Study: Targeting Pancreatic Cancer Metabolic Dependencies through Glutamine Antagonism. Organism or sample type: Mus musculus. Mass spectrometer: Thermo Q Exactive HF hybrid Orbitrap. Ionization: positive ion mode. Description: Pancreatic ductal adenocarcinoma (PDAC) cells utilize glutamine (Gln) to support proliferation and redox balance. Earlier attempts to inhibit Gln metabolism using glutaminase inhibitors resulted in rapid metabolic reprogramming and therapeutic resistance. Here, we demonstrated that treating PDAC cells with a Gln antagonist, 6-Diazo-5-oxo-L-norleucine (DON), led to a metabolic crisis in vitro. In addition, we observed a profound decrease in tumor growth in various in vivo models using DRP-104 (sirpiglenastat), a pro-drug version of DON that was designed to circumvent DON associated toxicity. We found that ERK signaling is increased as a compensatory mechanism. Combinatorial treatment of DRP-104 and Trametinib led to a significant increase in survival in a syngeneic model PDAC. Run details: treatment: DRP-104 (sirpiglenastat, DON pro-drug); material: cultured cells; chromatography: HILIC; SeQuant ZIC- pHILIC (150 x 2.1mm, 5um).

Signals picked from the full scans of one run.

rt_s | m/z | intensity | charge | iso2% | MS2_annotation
134 | 788.5428 | 3.5e5 | 1 | - |
134 | 762.5261 | 3.4e5 | 1 | - |
134 | 904.5887 | 3.2e5 | 1 | - |
136 | 813.6823 | 4.6e5 | 1 | 21 |
137 | 788.6139 | 3.9e6 | 1 | 10 | PC 36:1, C44H86NO8P [M+H]+
137 | 720.5880 | 1.0e6 | 1 | 11 |
137 | 774.5982 | 4.0e5 | 1 | - |
139 | 760.5836 | 1.7e7 | 1 | 8 | PC 34:1, C42H82NO8P [M+H]+
139 | 786.5993 | 1.1e7 | 1 | - | PC 36:2, C44H84NO8P [M+H]+
139 | 746.6043 | 9.1e6 | 1 | 8 |
139 | 772.6198 | 4.2e6 | 1 | 29 | PC O-36:2, C44H86NO7P [M+H]+
139 | 718.5729 | 3.2e6 | 1 | - | PC O-32:1, C40H80NO7P [M+H]+
139 | 744.5884 | 3.0e6 | 1 | - |
139 | 703.5730 | 1.7e6 | 1 | 9 |
139 | 814.6299 | 9.8e5 | 1 | 14 |
139 | 734.5653 | 8.9e5 | 1 | 13 |
139 | 794.6036 | 8.0e5 | - | - |
139 | 796.6188 | 6.2e5 | 1 | - |
139 | 812.6147 | 5.9e5 | 1 | - |
139 | 716.5567 | 5.5e5 | - | - |
139 | 124.9998 | 3.5e5 | - | - |
139 | 732.5877 | 3.1e5 | 1 | 22 |
141 | 391.2836 | 2.3e7 | 1 | - |
141 | 184.0731 | 3.2e6 | 1 | - |
141 | 770.6038 | 1.3e6 | 1 | - |
141 | 692.5569 | 4.9e5 | 1 | 11 |
141 | 772.5837 | 4.3e5 | 1 | - |
141 | 369.3507 | 3.7e5 | 1 | - |
141 | 690.5411 | 3.1e5 | 1 | - |
143 | 279.1585 | 1.0e6 | 1 | - |
143 | 121.0285 | 4.2e5 | - | - |
143 | 167.0336 | 3.5e5 | - | - |
143 | 308.0429 | 3.4e5 | - | - |
145 | 732.5525 | 9.2e6 | 1 | - |
145 | 758.5682 | 7.1e6 | 1 | - |
145 | 784.5832 | 1.6e6 | 1 | - |
145 | 706.5367 | 1.4e6 | 1 | 11 | PC 30:0, C38H76NO8P [M+H]+
145 | 730.5362 | 1.3e6 | 1 | - |
145 | 782.5673 | 1.0e6 | 1 | - |
145 | 810.5985 | 9.0e5 | 1 | - |
